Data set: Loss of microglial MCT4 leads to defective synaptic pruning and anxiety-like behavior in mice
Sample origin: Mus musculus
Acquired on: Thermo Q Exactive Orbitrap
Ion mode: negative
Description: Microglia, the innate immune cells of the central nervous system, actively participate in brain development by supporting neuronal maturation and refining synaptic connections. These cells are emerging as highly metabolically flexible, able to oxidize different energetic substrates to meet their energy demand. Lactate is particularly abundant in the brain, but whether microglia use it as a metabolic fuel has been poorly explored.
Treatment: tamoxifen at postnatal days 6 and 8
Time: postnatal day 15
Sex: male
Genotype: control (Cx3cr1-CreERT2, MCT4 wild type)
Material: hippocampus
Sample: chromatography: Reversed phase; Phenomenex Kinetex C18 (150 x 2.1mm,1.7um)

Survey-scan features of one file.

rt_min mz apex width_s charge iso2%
1.81 419.977 1.6e4 3 - -
1.81 116.948 1.5e4 2 - -
1.81 260.902 1.3e4 4 - -
1.81 175.951 1.1e4 4 - -
1.81 519.069 1.1e4 2 - -
1.81 211.918 1.1e4 5 - -
1.81 353.070 1.1e4 4 - -
1.81 382.996 1.0e4 2 - -
1.81 329.160 9.7e3 4 - -
1.81 517.071 9.4e3 2 - -
1.81 498.992 9.2e3 3 - -
1.81 290.934 8.9e3 3 - -
1.81 265.093 8.7e3 5 - -
1.81 437.022 8.6e3 3 - -
1.81 149.936 9.9e4 5 - -
1.81 355.018 9.5e4 3 - -
1.81 193.926 9.2e4 6 - -
1.81 176.969 6.3e4 5 - -
1.81 162.933 5.3e4 5 - -
1.81 318.929 5.2e4 4 - -
1.81 332.945 5.1e4 3 - -
1.81 208.939 5.1e4 5 - -
1.81 357.013 4.4e4 4 1 54
1.81 192.964 4.3e4 6 - -
1.81 146.922 4.3e4 5 - -
1.81 346.961 4.2e4 3 - -
1.81 206.979 4.1e4 5 - -
1.81 351.915 4.0e4 5 - -
1.81 91.930 3.8e4 6 - -
1.81 238.969 3.5e4 5 - -
1.81 336.902 3.5e4 4 - -
1.81 220.996 3.3e4 5 - -
1.81 270.975 3.3e4 6 - -
1.81 350.918 3.1e4 5 - -
1.81 360.976 3.1e4 3 - -
1.81 130.963 3.0e4 2 - -
1.81 119.961 2.9e4 5 - -
1.81 178.948 2.9e4 16 - -
1.81 151.951 2.9e4 5 - -
1.81 365.931 2.9e4 4 - -
1.81 304.914 2.6e4 3 - -
1.81 323.884 2.0e4 3 - -
1.81 194.923 1.9e4 5 - -
1.81 188.009 1.8e4 3 - -
1.81 148.918 1.7e4 5 - -
1.81 253.144 1.6e4 3 - -
1.81 224.953 1.4e4 5 - -
1.81 161.936 1.4e4 6 - -
1.81 91.920 1.4e4 7 - -
1.81 374.992 1.3e4 3 - -
1.81 90.922 1.3e4 5 - -
1.81 297.013 1.3e4 4 - -
1.81 393.962 1.2e4 2 - -
1.81 134.955 1.2e4 6 - -
1.81 499.990 1.1e4 3 - -
1.81 117.946 1.1e4 4 - -
1.81 191.983 1.1e4 5 - -
1.81 141.054 1.1e4 17 - -
1.81 314.860 9.3e3 2 - -
1.81 484.976 9.2e3 3 - -
1.81 309.905 8.4e3 3 - -
1.81 164.949 8.3e3 4 - -
1.81 111.019 7.5e3 9 - -
1.81 257.103 7.1e3 8 - -
1.82 90.932 6.5e4 7 - -
1.82 338.060 6.5e4 5 - -
1.82 383.051 6.4e4 4 1 -
1.82 324.044 6.4e4 5 - -
1.82 192.928 4.9e4 6 - -
1.82 310.029 3.6e4 6 - -
1.82 89.924 3.1e4 7 - -
1.82 271.940 2.8e4 5 - -
1.82 135.044 2.6e4 7 - -
1.82 178.942 2.4e4 6 - -
1.82 364.933 2.4e4 4 - -
1.82 92.927 2.3e4 6 - -
1.82 379.947 2.3e4 3 - -
1.82 162.953 2.3e4 7 - -
1.82 295.137 2.1e4 2 - -
1.82 409.987 2.1e4 5 1 -
1.82 471.958 2.0e4 4 1 -
1.82 378.949 1.8e4 4 - -
1.82 289.945 1.8e4 6 - -
1.82 485.974 1.7e4 3 - -
1.82 227.165 1.7e4 3 - -
1.82 322.886 1.6e4 4 - -
1.82 518.069 1.6e4 4 - -
1.82 298.011 1.1e4 4 - -
1.82 503.947 1.1e4 2 - -
1.82 104.927 1.0e4 5 - -
1.82 504.945 1.0e4 2 - -
1.82 452.987 9.6e3 3 - -
1.82 240.968 9.1e3 6 - -
1.82 303.961 8.7e3 14 - -
1.82 199.918 8.6e3 3 - -
1.82 133.941 8.1e3 5 - -
1.82 504.109 7.6e3 4 - -
1.82 424.004 6.8e3 3 - -
1.83 337.900 3.8e4 5 - -
1.83 408.990 1.5e4 5 - -
1.83 470.960 1.4e4 2 - -
1.83 174.055 1.4e4 4 - -
1.83 313.862 1.2e4 5 - -
1.83 338.897 1.2e4 4 - -
1.83 375.041 9.8e3 4 - -
1.83 227.201 8.7e3 7 - -
1.83 199.097 6.3e3 9 - -
1.83 301.129 5.9e3 3 - -
1.83 283.137 3.6e4 2 - -
1.83 288.947 1.2e4 14 - -
1.83 328.876 1.0e4 4 - -
1.83 366.928 1.0e4 3 - -
1.83 321.080 9.5e3 2 - -
1.83 490.930 9.0e3 3 - -
1.83 269.175 7.3e3 10 - -
1.84 351.217 5.3e4 2 - -
1.86 165.040 8.3e4 2 - -
1.86 135.944 6.8e4 9 - -
1.86 208.105 5.8e4 10 - -
1.86 313.114 3.5e4 10 - -
1.86 309.153 3.3e4 2 - -
1.86 225.061 3.3e4 2 - -
1.86 137.939 2.7e4 9 - -
1.86 224.121 2.1e4 9 - -
1.86 141.091 2.0e4 11 - -
1.86 201.149 2.0e4 4 - -
1.86 178.965 1.9e4 7 - -
1.86 346.050 1.9e4 9 - -
1.86 538.314 1.8e4 3 - -
1.86 540.330 1.7e4 10 - -
1.86 211.127 1.5e4 10 - -
1.86 361.062 1.3e4 7 - -
1.86 296.085 1.3e4 9 - -
1.86 452.278 1.2e4 9 - -
1.86 261.914 1.1e4 6 - -
1.86 132.959 1.1e4 4 - -
1.86 147.945 1.1e4 10 - -
1.86 108.922 1.1e4 4 - -
1.86 552.330 1.0e4 3 - -
1.86 359.102 9.1e3 7 - -
1.86 339.062 9.1e3 3 - -
1.86 170.027 9.0e3 3 - -
1.86 100.039 8.7e3 7 - -
1.86 149.060 8.2e3 7 - -
1.86 89.939 8.1e3 7 - -
1.86 149.993 8.0e3 9 - -
1.86 84.027 7.3e3 5 - -
1.86 583.380 6.5e3 3 - -
1.86 144.044 9.8e4 2 - -
1.86 253.093 6.3e4 8 - -
1.86 125.899 3.4e4 5 - -
1.86 135.970 2.5e4 15 - -
1.86 588.330 2.5e4 3 1 -
1.86 127.896 1.6e4 8 - -
1.86 602.346 1.4e4 2 - -
1.86 478.293 1.4e4 10 - -
1.86 238.097 1.4e4 7 - -
1.86 305.032 1.2e4 5 - -
1.86 261.025 1.1e4 6 - -
1.86 273.075 1.1e4 11 - -
1.86 274.932 1.0e4 18 - -
1.86 241.039 6.8e3 3 - -
1.86 167.876 4.9e3 4 - -
1.87 323.168 3.1e4 2 - -
1.87 283.191 2.3e4 5 - -
1.87 153.922 8.3e3 9 - -
1.87 255.088 5.1e3 3 - -
1.88 555.272 6.7e4 1 - -
1.88 257.175 1.5e4 3 - -
1.88 455.142 1.3e4 2 - -
1.89 279.163 5.5e4 2 - -
1.89 183.010 2.7e4 5 - -
1.90 138.018 9.2e4 3 - -
1.90 597.304 9.0e4 1 - -
1.90 359.065 8.3e4 9 1 -
1.90 410.237 7.9e4 1 1 -
1.90 151.039 4.1e4 2 - -
1.90 125.899 3.6e4 4 - -
1.90 436.283 3.3e4 5 1 -
1.90 337.184 2.3e4 2 - -
1.90 522.283 2.2e4 2 - -
1.90 568.362 2.0e4 9 - -
1.90 367.160 1.6e4 20 - -
1.90 268.192 1.5e4 4 - -
1.90 284.103 9.8e3 10 - -
1.90 349.204 8.7e3 5 - -
1.90 300.101 8.2e3 4 - -
1.90 403.252 7.7e3 7 - -
1.90 330.291 7.3e3 8 - -
1.90 273.134 6.3e3 6 - -
1.90 236.096 6.0e3 6 - -
1.90 211.929 5.2e3 5 - -
1.90 243.160 4.8e3 7 - -
1.90 297.119 8.1e4 9 - -
1.90 393.171 1.9e4 2 - -
1.90 267.109 1.6e4 11 - -
1.90 343.212 1.5e4 2 - -
1.90 163.839 1.4e4 5 - -
1.90 251.112 1.4e4 11 - -
1.90 165.836 1.4e4 5 - -
1.90 371.083 1.4e4 10 - -
1.90 291.160 1.1e4 3 - -
1.90 572.296 1.1e4 2 - -
1.90 168.029 1.1e4 2 - -
1.90 238.102 9.7e3 8 - -
1.90 134.864 6.9e3 8 - -
1.90 99.924 6.1e3 7 - -
1.90 156.065 6.1e3 4 - -
1.90 192.855 5.6e3 2 - -
1.90 125.059 5.4e3 6 - -
1.91 150.001 5.4e4 2 - -
1.91 221.153 2.8e4 2 - -
1.91 190.858 9.8e3 4 - -
1.91 116.920 7.5e3 8 - -
1.91 241.217 5.4e3 5 - -
1.91 257.139 3.6e3 6 - -
1.92 295.086 7.9e4 10 - -
1.92 221.132 3.9e4 10 - -
1.92 708.347 3.5e4 2 3 -
1.92 221.130 2.4e4 10 - -
1.92 105.959 2.0e4 11 - -
1.92 221.135 1.4e4 10 - -
1.92 582.377 1.4e4 11 - -
1.92 132.866 1.3e4 9 - -
1.92 281.124 1.0e4 12 - -
1.92 355.089 7.7e3 8 - -
1.92 341.091 7.5e3 7 - -
1.92 500.278 7.2e3 5 - -
1.92 99.007 7.0e3 5 - -
1.92 279.091 6.5e3 4 - -
1.92 417.267 5.9e3 15 - -
1.92 133.990 5.3e3 10 - -
1.92 196.024 5.1e3 5 - -
1.92 528.309 5.0e3 4 - -
1.93 357.122 7.0e4 11 1 -
1.93 307.194 6.6e4 2 1 -
1.93 366.165 3.8e4 20 - -
1.93 329.288 2.8e4 9 - -
1.93 367.214 2.4e4 3 - -
1.93 311.117 2.4e4 7 - -
1.93 747.566 1.8e4 11 - -
1.93 462.299 1.8e4 4 - -
1.93 761.581 1.4e4 10 1 -
1.93 407.187 1.1e4 2 - -
1.93 298.122 9.9e3 7 - -
1.93 564.330 7.9e3 3 - -
1.93 447.171 7.8e3 10 - -
1.93 403.196 6.0e3 3 - -
1.93 389.181 5.9e3 4 - -
1.93 578.346 5.6e3 2 - -
1.93 289.129 4.3e3 4 - -
1.94 337.205 6.5e4 2 - -
1.94 215.165 1.8e4 5 - -
1.94 152.034 1.7e4 3 - -
1.95 417.211 1.9e4 2 - -
1.95 524.299 1.6e4 3 - -
1.95 353.217 1.2e4 2 - -
1.95 664.346 4.4e3 2 - -
1.95 916.471 9.8e4 2 2 -
1.95 429.180 7.2e4 11 1 9
1.95 282.207 4.9e4 7 1 -
1.95 321.210 4.7e4 2 - -
1.95 221.103 3.4e4 8 - -
1.95 371.138 3.4e4 11 1 -
1.95 443.195 3.3e4 15 1 -
1.95 446.170 3.2e4 10 - -
1.95 776.544 2.6e4 11 1 -
1.95 790.560 2.0e4 10 1 -
1.95 804.575 1.9e4 10 - -
1.95 818.591 1.6e4 9 1 -
1.95 802.560 1.3e4 12 1 -
1.95 788.545 1.1e4 10 1 -
1.95 421.263 1.0e4 10 - -
1.95 816.576 1.0e4 9 1 -
1.95 830.591 1.0e4 11 1 -
1.95 748.569 9.2e3 10 - -
1.95 524.278 8.5e3 11 - -
1.95 844.607 8.2e3 9 1 -
1.95 227.165 6.4e3 3 - -
1.95 375.166 5.5e3 4 - -
1.95 359.119 5.4e3 5 - -
1.95 774.529 4.8e3 5 - -
1.95 359.262 4.3e3 8 - -
1.95 313.238 3.6e3 6 - -
1.95 750.529 3.3e3 5 - -
1.96 608.320 1.2e4 3 - -
1.96 384.176 7.5e3 8 - -
1.96 229.180 6.4e3 3 - -
1.96 634.336 5.9e3 3 - -
1.96 760.515 5.6e3 8 - -
1.96 437.267 5.5e3 5 - -
1.96 377.273 4.5e3 12 - -
1.96 931.493 3.4e3 3 - -
1.97 828.575 2.7e3 6 - -
1.99 324.226 1.2e4 6 - -
1.99 125.899 8.8e3 4 - -
1.99 786.531 6.6e3 4 - -
1.99 299.186 6.4e3 2 - -
1.99 521.118 3.8e3 6 - -
2.00 405.268 6.5e4 2 - -
2.00 383.174 2.5e4 13 - -
2.00 854.498 9.5e3 10 - -
2.00 736.492 9.4e3 14 - -
2.00 406.307 3.6e3 6 - -
2.00 806.498 5.6e3 7 - -
2.00 385.172 3.4e3 6 - -
2.00 832.602 3.0e3 6 - -
2.02 136.890 1.0e5 4 - -
2.02 223.028 9.9e4 2 - -
2.02 540.330 4.8e4 3 1 -
2.02 882.529 4.2e4 8 1 23
2.02 554.346 3.6e4 3 1 -
2.02 878.498 2.5e4 7 1 -
2.02 832.513 1.9e4 8 1 -
2.02 132.899 1.7e4 4 - -
2.02 834.531 1.7e4 8 1 -
2.02 412.170 1.3e4 27 - -
2.02 489.146 1.2e4 10 - -
2.02 285.065 1.1e4 2 - -
2.02 805.579 9.4e3 11 - -
2.02 419.283 7.6e3 10 - -
2.02 347.094 7.3e3 9 - -
2.02 161.912 6.9e3 8 - -
2.02 480.309 6.3e3 2 - -
2.02 808.512 5.9e3 7 - -
2.02 497.128 5.5e3 3 - -
2.02 241.181 5.5e3 4 - -
2.02 355.107 4.2e3 5 - -
2.02 368.163 4.1e3 7 - -
2.02 552.273 4.0e3 5 - -
2.02 456.271 3.7e3 4 - -
2.02 296.223 3.2e3 4 - -
2.03 243.196 4.1e3 4 - -
2.04 285.207 6.3e3 7 - -
2.04 339.236 2.7e3 6 - -
2.05 169.122 4.3e3 3 - -
2.07 473.218 4.6e4 2 - -
2.07 905.519 1.5e4 2 - -
2.07 843.515 1.3e4 3 - -
2.07 357.247 7.8e3 18 - -
2.07 435.278 5.6e3 5 - -
2.07 504.164 3.5e3 5 - -
2.08 211.133 1.6e4 3 - -
2.08 855.502 1.1e4 3 1 -
2.08 531.248 5.6e3 7 - -
2.09 313.238 6.1e3 3 - -
2.10 881.518 2.1e4 3 - -
2.11 742.539 4.9e3 5 - -
2.11 450.296 3.4e3 9 - -
2.12 419.151 7.6e4 7 1 39
2.12 411.169 5.8e4 17 - -
2.12 819.518 2.2e4 2 - -
2.12 503.162 9.3e3 16 - -
2.12 409.262 6.9e3 10 - -
2.12 413.166 5.2e3 11 - -
2.12 598.370 3.4e3 6 - -
2.12 94.028 4.3e3 3 - -
2.13 760.491 1.4e4 15 1 -
2.14 837.507 1.1e4 3 - -
2.14 855.518 1.1e4 2 - -
2.14 422.150 7.7e3 7 - -
2.14 407.283 5.6e3 7 - -
2.15 148.014 2.0e4 11 - -
2.15 184.025 1.8e4 4 - -
2.15 160.025 1.5e4 11 - -
2.15 105.008 7.5e3 15 - -
2.15 174.066 5.4e3 11 - -
2.15 114.018 4.2e3 7 - -
2.15 513.237 4.2e3 14 - -
2.16 157.051 9.8e4 18 1 -
2.16 118.003 8.8e4 4 - -
2.16 117.019 8.3e4 11 - -
2.16 159.030 7.0e4 4 - -
2.16 145.014 6.7e4 4 - -
2.16 132.019 6.5e4 4 - -
2.16 161.046 5.2e4 11 - -
2.16 136.050 4.8e4 14 - -
2.16 170.046 4.8e4 11 - -
2.16 155.035 4.6e4 4 - -
2.16 144.019 4.5e4 4 - -
2.16 146.035 4.2e4 4 - -
2.16 173.046 3.9e4 4 - -
2.16 119.024 3.9e4 4 - -
2.16 123.030 3.8e4 4 - -
2.16 158.046 3.7e4 11 - -
2.16 156.030 3.5e4 4 - -
2.16 103.016 3.4e4 7 - -
2.16 184.062 3.3e4 18 - -
2.16 142.015 3.3e4 4 - -
2.16 174.041 3.3e4 11 - -
2.16 182.046 3.2e4 4 - -
2.16 158.035 3.0e4 4 - -
2.16 142.040 2.9e4 11 - -
2.16 136.014 2.8e4 5 - -
2.16 146.071 2.8e4 19 - -
2.16 175.061 2.8e4 13 - -
2.16 186.041 2.7e4 4 - -
2.16 138.030 2.6e4 12 - -
2.16 133.998 2.6e4 4 - -
2.16 123.019 2.5e4 12 - -
